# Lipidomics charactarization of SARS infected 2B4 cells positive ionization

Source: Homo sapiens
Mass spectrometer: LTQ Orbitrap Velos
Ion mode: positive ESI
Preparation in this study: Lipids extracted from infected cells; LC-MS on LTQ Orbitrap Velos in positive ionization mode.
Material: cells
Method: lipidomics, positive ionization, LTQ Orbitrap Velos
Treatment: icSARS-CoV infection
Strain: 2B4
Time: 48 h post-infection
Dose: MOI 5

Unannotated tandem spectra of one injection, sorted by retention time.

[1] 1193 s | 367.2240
MZ | abundance
311.1263 | 100
255.0277 | 18
339.1843 | 16
349.2036 | 11
325.1349 | 4
297.0947 | 3

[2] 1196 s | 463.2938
MZ | abundance
407.2003 | 100
417.3146 | 48
454.4845 | 45
445.2751 | 43
427.2946 | 16
446.1646 | 11
363.2764 | 11
389.2633 | 10
420.2294 | 10
435.2770 | 9
196.9591 | 9
351.1973 | 7
393.1850 | 6
347.2105 | 6
403.2635 | 6
433.3532 | 5
381.2834 | 4
419.2895 | 4
402.2750 | 4

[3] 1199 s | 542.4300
MZ | abundance
282.1575 | 100
359.2266 | 87
281.1606 | 84
358.2328 | 54
195.1051 | 52
196.0995 | 38
360.2263 | 26
283.1431 | 21
523.4686 | 9
524.4780 | 7
493.4636 | 6
525.3718 | 6
197.0771 | 6
149.1039 | 5
497.4467 | 5
151.1004 | 4
139.0367 | 4
367.2348 | 4
167.1039 | 4
150.0904 | 3
341.2053 | 3

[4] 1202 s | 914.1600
MZ | abundance
540.1083 | 100
538.1103 | 75
539.1317 | 27
897.1351 | 17
558.1346 | 11
339.9726 | 9
556.1623 | 8
342.0320 | 7
896.3176 | 5
557.1545 | 4
540.8246 | 4

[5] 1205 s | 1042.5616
MZ | abundance
777.4413 | 100
493.2670 | 48
857.4855 | 28
289.1362 | 19
573.3397 | 15
927.5462 | 9
1025.6342 | 9
909.5319 | 6

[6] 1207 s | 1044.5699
MZ | abundance
779.4247 | 100
778.4778 | 54
494.3086 | 41
493.3616 | 29
1026.8154 | 27
495.3392 | 26
859.4882 | 26
289.1919 | 16
777.5137 | 13
290.2119 | 11
858.6075 | 11
574.3397 | 9
1027.6635 | 9
575.3888 | 8
929.5854 | 8
1009.5850 | 7
910.9335 | 6
573.2826 | 6
935.5960 | 4
610.3978 | 4
626.0632 | 4
893.7131 | 4
743.6625 | 3
1000.8605 | 3
911.6955 | 3

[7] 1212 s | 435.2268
MZ | abundance
379.1780 | 100
361.1651 | 24
323.0983 | 18
417.2574 | 14
305.0943 | 4

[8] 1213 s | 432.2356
MZ | abundance
349.2326 | 100
249.1443 | 92
331.2224 | 38
270.2773 | 30
403.3156 | 27
350.2368 | 25
98.9837 | 23
165.0903 | 21
333.2381 | 20
361.2675 | 17
332.2239 | 14
404.3206 | 14
279.1568 | 13
303.2281 | 11
250.1478 | 10
121.0640 | 10
316.3188 | 9
221.1504 | 9
414.0793 | 9
271.2812 | 8
261.1440 | 8
107.0256 | 7
288.2878 | 7
133.0853 | 6
289.1190 | 6
210.9477 | 6
334.2411 | 6
233.1490 | 6

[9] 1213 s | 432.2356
MZ | abundance
415.2369 | 100
289.0895 | 64
414.2900 | 40
349.2389 | 35
320.8923 | 22
361.2484 | 14
376.2966 | 14
322.8905 | 13
387.2874 | 13
270.2782 | 11
350.2581 | 11
413.3613 | 10
331.3024 | 10
403.4049 | 9
273.1487 | 7
344.0865 | 5
362.2177 | 5
397.2940 | 5
316.3470 | 5
317.3582 | 5
375.1880 | 5
386.3585 | 4
372.3813 | 4
404.3535 | 4
396.4418 | 3
416.1400 | 3
321.9899 | 3
358.3231 | 3

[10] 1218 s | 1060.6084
MZ | abundance
833.4464 | 100
819.4471 | 98
549.2888 | 27
535.3373 | 22
1043.6119 | 17
1042.7080 | 7
875.5709 | 5
265.1661 | 5
251.1471 | 5
793.5541 | 3
779.3998 | 3
1025.5605 | 3
741.4503 | 3

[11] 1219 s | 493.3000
MZ | abundance
437.2549 | 100
436.2660 | 40
184.0182 | 16
475.3587 | 6
381.1735 | 6
476.3261 | 5
380.1775 | 5
324.1820 | 5
435.2737 | 5
419.2334 | 4
325.1682 | 4
418.2626 | 3

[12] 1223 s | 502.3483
MZ | abundance
485.3768 | 100
361.2925 | 40
484.3534 | 11
431.3575 | 8
305.2705 | 8
304.2797 | 6
459.2812 | 4
432.3515 | 3

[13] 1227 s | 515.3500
MZ | abundance
442.2942 | 100
441.3183 | 32
498.3388 | 12
497.3935 | 7
459.2981 | 5
386.2210 | 4
444.3609 | 3

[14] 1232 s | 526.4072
MZ | abundance
526.4034 | 100
211.0114 | 57
344.1593 | 34
267.0736 | 26
508.3228 | 26
385.2430 | 23
509.3467 | 15
482.3569 | 11
507.3645 | 9
478.3640 | 8
184.0075 | 6
470.1577 | 5
326.1488 | 5
270.2316 | 3
469.1211 | 3
341.2880 | 3
184.9982 | 2
271.2076 | 2
490.3446 | 2
212.0213 | 2

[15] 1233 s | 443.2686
MZ | abundance
387.2137 | 100
425.2984 | 39
388.1971 | 10
288.2555 | 9
426.2775 | 7
386.2125 | 6
316.2092 | 6
317.1927 | 5
369.2074 | 5
270.2689 | 5
424.3358 | 4
397.2784 | 4
407.2784 | 4
373.2008 | 4
368.2184 | 3
383.2667 | 3
415.3554 | 3

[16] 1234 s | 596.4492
MZ | abundance
337.1769 | 100
414.2430 | 24
281.0988 | 21
578.3629 | 9
237.0750 | 6
579.3391 | 4
293.1234 | 3

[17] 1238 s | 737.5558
MZ | abundance
720.4903 | 100
719.4354 | 81
639.5377 | 30
263.2722 | 28
681.4160 | 17
707.5713 | 17
701.5990 | 14
552.6759 | 13
702.5681 | 12
607.1443 | 11
677.5422 | 11
495.2775 | 9
728.5783 | 9
529.3096 | 9
604.3259 | 9
667.3304 | 8
679.4243 | 8
292.2073 | 8
291.3190 | 8
475.2801 | 7
636.4619 | 7
704.1964 | 7
423.3770 | 7
184.0552 | 7
407.2493 | 6
591.4747 | 6
235.1106 | 6
339.3485 | 6

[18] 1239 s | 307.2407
MZ | abundance
251.0798 | 100
201.1704 | 48
145.0637 | 14
195.1060 | 12
289.2279 | 8

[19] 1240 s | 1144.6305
MZ | abundance
1127.7197 | 100
879.5667 | 79
857.5207 | 26
595.3209 | 21
1126.8115 | 14
839.4115 | 14
1029.6119 | 13
909.6046 | 11
741.4312 | 10
573.3945 | 9
457.3238 | 7
1011.6492 | 7
289.1820 | 6
777.5265 | 5

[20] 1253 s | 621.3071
MZ | abundance
565.2651 | 100
566.2656 | 24
603.4425 | 4

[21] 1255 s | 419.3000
MZ | abundance
363.1619 | 100
204.0752 | 49
203.0864 | 46
260.1620 | 37
259.1501 | 17
401.2456 | 7
147.0124 | 6
148.0036 | 4
356.2471 | 4
346.1440 | 3

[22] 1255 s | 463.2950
MZ | abundance
407.2465 | 100
389.2420 | 64
445.3056 | 57
351.1757 | 4

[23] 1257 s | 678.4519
MZ | abundance
177.0457 | 100
661.4692 | 51
184.0287 | 11
618.4630 | 7
291.1955 | 5
660.4343 | 5
335.2465 | 3

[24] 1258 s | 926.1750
MZ | abundance
340.0027 | 100
149.1317 | 19
167.1419 | 10
159.1159 | 5
177.1258 | 4

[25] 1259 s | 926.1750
MZ | abundance
552.1577 | 100
570.1428 | 12
909.1426 | 11
339.9921 | 9

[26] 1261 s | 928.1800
MZ | abundance
554.1522 | 100
552.1608 | 73
553.1676 | 27
911.0756 | 23
572.1454 | 13
339.9711 | 10
570.1394 | 7
341.9801 | 5
667.5635 | 5
571.1841 | 4

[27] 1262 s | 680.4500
MZ | abundance
184.0219 | 100
662.4582 | 16
663.4645 | 16
177.0439 | 11
178.0330 | 8
184.8544 | 4
495.4257 | 3

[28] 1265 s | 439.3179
MZ | abundance
383.2363 | 100
233.1153 | 77
421.2915 | 68
365.2050 | 59
439.3147 | 58
420.2833 | 33
353.2220 | 16
327.1783 | 13
403.3180 | 11
422.3250 | 10
284.2827 | 9
285.3045 | 8
411.3182 | 6
397.2214 | 6
401.2663 | 6
364.2071 | 5
393.2848 | 5
384.2551 | 5
355.2072 | 4
395.3631 | 4
379.3165 | 3

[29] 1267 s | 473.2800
MZ | abundance
389.1968 | 100
311.1121 | 30
455.2656 | 25
417.1968 | 25
399.1816 | 8
323.1137 | 6
389.8067 | 4

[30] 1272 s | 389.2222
MZ | abundance
333.1650 | 100
371.2675 | 85
332.2919 | 60
315.1879 | 44
298.3591 | 28
370.3137 | 24
129.0579 | 21
353.2022 | 12
372.2202 | 12
270.2177 | 12
329.2133 | 10
241.0336 | 9
343.2032 | 8
299.2801 | 8
361.2608 | 8
334.0933 | 7
319.1688 | 6
288.3601 | 6
305.1570 | 6
137.0007 | 6
269.1964 | 5
263.1573 | 5
351.2022 | 5
347.2414 | 5
327.9724 | 5
283.2238 | 4
287.2250 | 4
286.2262 | 4

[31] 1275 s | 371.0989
MZ | abundance
285.0082 | 100
355.0679 | 40
315.1575 | 19
91.0570 | 16
313.1777 | 12
268.9774 | 8
266.9971 | 5
299.0601 | 4
281.0495 | 3

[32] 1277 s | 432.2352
MZ | abundance
403.3158 | 100
279.1552 | 84
331.2221 | 74
171.1371 | 70
376.2094 | 52
270.2771 | 47
172.1404 | 45
271.2808 | 38
98.9835 | 37
332.2243 | 34
404.3198 | 32
361.2679 | 27
249.1442 | 26
414.0797 | 24
298.3088 | 23
179.0671 | 21
349.2328 | 21
279.1903 | 19
261.1432 | 18
317.2445 | 18
375.2026 | 18
395.2889 | 16
280.1573 | 16
321.2413 | 14
288.2914 | 14
414.3312 | 13
362.2712 | 13
362.0260 | 12

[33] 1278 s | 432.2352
MZ | abundance
415.2058 | 100
414.2894 | 49
376.2636 | 29
320.8179 | 24
403.3293 | 19
322.8816 | 15
375.1686 | 15
361.2523 | 14
279.2121 | 14
413.3481 | 14
171.0964 | 11
404.3078 | 10
317.3227 | 9
344.0258 | 8
289.2457 | 7
386.3399 | 6
298.2525 | 6
172.1042 | 6
270.2121 | 6
331.2132 | 6
372.2818 | 5
397.2945 | 5
319.0652 | 5
312.3374 | 5
362.3207 | 5
321.9929 | 4
271.2245 | 4
342.9748 | 4

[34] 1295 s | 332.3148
MZ | abundance
332.3114 | 100
284.2936 | 71
122.0806 | 34
240.2676 | 22
91.0539 | 14
118.0858 | 8
314.3044 | 7
270.2779 | 3

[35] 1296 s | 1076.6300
MZ | abundance
835.5369 | 100
834.5282 | 43
550.3360 | 17
551.3506 | 15
549.3392 | 12
833.5164 | 9
1059.7102 | 8
265.1212 | 6
1058.8499 | 5
266.1483 | 3

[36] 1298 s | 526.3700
MZ | abundance
184.0726 | 100
104.1066 | 43
185.0762 | 32
270.2780 | 25
271.2815 | 24
211.0955 | 17
186.0770 | 15
105.1098 | 13
507.3616 | 6
344.2048 | 5
508.3590 | 5
470.1186 | 5
267.1575 | 5
288.2881 | 4
289.2929 | 4
272.2849 | 3

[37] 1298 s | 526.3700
MZ | abundance
507.4035 | 100
508.3878 | 70
184.0468 | 24
509.3814 | 12
385.2849 | 12
271.2585 | 9
185.0498 | 8
270.2643 | 7

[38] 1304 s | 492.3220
MZ | abundance
126.0213 | 100
445.3264 | 76
391.2790 | 64
446.3296 | 54
345.2381 | 48
380.1682 | 45
436.2298 | 42
392.2836 | 36
324.1042 | 21
133.0855 | 20
379.1665 | 17
264.2654 | 17
362.1587 | 17
346.2422 | 17
210.1831 | 14
474.3521 | 11
418.2170 | 11
184.0725 | 11
169.0285 | 10
445.5396 | 9
269.7289 | 9
453.4059 | 8
255.9331 | 8
150.9243 | 8
271.2439 | 8
321.0384 | 8
124.0801 | 7
132.0541 | 7

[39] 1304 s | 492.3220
MZ | abundance
475.3185 | 100
483.5099 | 98
436.2256 | 47
474.3723 | 28
445.3215 | 19
446.3482 | 12
435.2603 | 9
391.2577 | 7
419.2923 | 7
473.3807 | 4
392.3052 | 4
418.2659 | 4
456.4043 | 4
484.3374 | 3
457.3387 | 3

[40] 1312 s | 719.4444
MZ | abundance
544.3264 | 100
600.4034 | 19
488.2481 | 19
534.2130 | 18
516.2338 | 11
656.4646 | 8
478.1487 | 5
590.1868 | 5
368.1709 | 3
701.4626 | 3

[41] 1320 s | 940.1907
MZ | abundance
566.1680 | 100
584.1573 | 13
923.1950 | 10
339.9967 | 9
566.7931 | 3

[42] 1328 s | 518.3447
MZ | abundance
262.2515 | 100
280.2623 | 18
250.2515 | 12
472.2592 | 7
429.3343 | 6
461.2600 | 5
109.1012 | 5
264.2673 | 5
388.1676 | 5
270.2762 | 4
315.1934 | 4
415.3315 | 4
198.8610 | 3

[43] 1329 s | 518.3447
MZ | abundance
500.4848 | 100
262.2323 | 69
501.3933 | 34
462.2934 | 31
483.3570 | 24
472.3129 | 19
461.2949 | 16
445.2637 | 15
499.4222 | 14
507.7917 | 12
459.2964 | 11
280.3339 | 11
488.5961 | 10
399.3404 | 7
444.5057 | 7
429.3780 | 7
435.4354 | 6
443.3910 | 6
482.3083 | 6
389.2859 | 5
509.9783 | 4
509.0947 | 4
458.3483 | 4
256.2319 | 4
391.3479 | 4
415.3480 | 3
447.3068 | 3
385.2266 | 3

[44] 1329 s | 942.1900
MZ | abundance
568.1697 | 100
566.1644 | 63
567.1719 | 27
925.1932 | 17
586.1496 | 12
584.1431 | 9
339.9691 | 6
341.9538 | 6
924.5746 | 6
681.6422 | 5
923.6357 | 4

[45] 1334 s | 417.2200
MZ | abundance
361.1558 | 100
389.2078 | 81
399.2374 | 22
129.0445 | 18
297.0940 | 8
311.1335 | 8
347.1316 | 7
408.4134 | 6
375.1675 | 5
119.0379 | 4
305.0173 | 4
389.9004 | 4
323.1373 | 4
417.2227 | 4
121.0782 | 3

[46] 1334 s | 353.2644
MZ | abundance
335.2639 | 100
297.1423 | 94
353.2692 | 65
271.1275 | 35
336.2910 | 21
325.1907 | 18
317.2918 | 13
311.2332 | 12
279.2409 | 10
309.2773 | 10
241.1745 | 10
307.1234 | 9
203.1067 | 6
215.1539 | 6
334.3094 | 6
269.2292 | 6
149.1389 | 5
283.1651 | 5
295.2203 | 5
175.2020 | 4
318.3756 | 4
315.1970 | 4
177.1853 | 4
199.1590 | 4
287.3563 | 4
151.1743 | 4
191.1594 | 4
255.2098 | 4

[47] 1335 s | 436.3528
MZ | abundance
436.3484 | 100
380.1652 | 16
184.0233 | 10
419.3078 | 8
418.3376 | 7
124.9439 | 6
379.1695 | 4
391.4130 | 4
177.0385 | 4
363.1853 | 3
417.3492 | 2
400.2506 | 1
288.3189 | 1
401.2912 | 1
324.1377 | 1
427.9583 | 1
323.0822 | 1
381.2128 | 1
390.3422 | 1
325.0035 | 1
427.0470 | 1
408.3493 | 1

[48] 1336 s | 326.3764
MZ | abundance
326.3729 | 100
308.2375 | 12
270.2182 | 6
309.1758 | 5
298.3600 | 3
183.0312 | 2
269.1257 | 2
290.2095 | 2
144.0136 | 1
284.2334 | 1
311.2750 | 1
307.2418 | 1
267.2901 | 1
291.2167 | 1
266.1384 | 1
244.2339 | 1
212.1993 | 1
271.1711 | 1
250.8098 | 1
310.1298 | 1
282.2282 | 1
245.1653 | 1
213.1494 | 1
136.0518 | 1
256.2173 | 1
215.1488 | 1
281.2557 | 1
285.2404 | 1

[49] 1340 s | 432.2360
MZ | abundance
171.1370 | 100
172.1404 | 76
315.2274 | 30
316.2310 | 21
385.3047 | 19
361.2398 | 14
279.1906 | 13
245.1498 | 13
303.2277 | 12
98.9838 | 12
233.1501 | 10
349.2692 | 8
386.3065 | 7
173.1432 | 7
414.0770 | 5
329.2435 | 5
362.2619 | 4
143.1065 | 4
376.2106 | 4
330.2469 | 3

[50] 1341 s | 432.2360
MZ | abundance
415.2355 | 100
171.0995 | 97
172.1142 | 74
414.3096 | 46
361.2788 | 29
320.9249 | 22
385.3164 | 19
349.2551 | 18
376.2431 | 17
273.2690 | 17
329.2287 | 15
386.3375 | 15
315.2265 | 15
362.2307 | 13
413.4075 | 13
317.3366 | 12
323.0006 | 11
316.3216 | 9
330.3106 | 9
173.0730 | 9
416.0326 | 8
375.2998 | 7
344.0467 | 7
397.2718 | 7
270.3306 | 6
318.3329 | 5
279.2179 | 5
147.1217 | 5

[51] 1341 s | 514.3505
MZ | abundance
270.2776 | 100
271.2810 | 19
270.2051 | 18
399.3212 | 15
443.3472 | 13
288.2881 | 13
361.2689 | 6
145.0488 | 5
400.3264 | 4
444.3503 | 4
317.2444 | 4
226.1788 | 3
